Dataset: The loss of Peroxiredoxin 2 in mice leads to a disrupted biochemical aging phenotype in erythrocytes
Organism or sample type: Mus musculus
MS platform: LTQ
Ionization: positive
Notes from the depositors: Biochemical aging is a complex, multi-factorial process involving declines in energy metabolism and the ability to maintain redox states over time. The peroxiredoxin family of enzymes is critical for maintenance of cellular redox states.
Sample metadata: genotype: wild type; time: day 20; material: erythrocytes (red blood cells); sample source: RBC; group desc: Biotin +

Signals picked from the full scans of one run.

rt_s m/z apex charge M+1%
290 610.6 1.3e5 1 55
290 721.6 9.9e4 - -
290 733.6 9.4e4 - -
290 723.3 9.1e4 - -
290 724.7 8.9e4 - -
290 604.1 8.8e4 - -
290 598.4 8.5e4 - -
290 591.2 6.5e4 - -
290 730.3 6.5e4 - -
290 630.2 3.6e5 - -
290 623.0 3.5e5 - -
290 744.1 3.3e5 1 66
290 623.8 3.1e5 - -
290 752.7 2.6e5 - -
290 631.9 2.4e5 1 42
290 745.9 2.0e5 - -
290 627.4 1.6e5 1 54
290 620.1 1.4e5 - -
290 620.9 1.3e5 - -
290 749.1 1.1e5 - -
290 621.7 1.0e5 - -
290 734.8 1.0e5 - -
290 629.0 9.8e4 - -
290 742.3 7.7e4 - -
290 228.2 7.1e4 - -
290 925.4 7.0e4 1 79
291 637.6 3.7e5 - -
291 645.0 3.2e5 - -
291 631.0 3.2e5 - -
291 761.8 3.1e5 - -
291 645.7 2.6e5 - -
291 638.5 2.6e5 - -
291 639.3 2.2e5 - -
291 763.5 1.8e5 1 39
291 634.9 1.4e5 1 50
291 642.2 1.4e5 1 53
291 766.9 1.1e5 1 41
291 643.5 1.1e5 - -
291 636.5 9.6e4 - -
291 549.7 8.9e4 - -
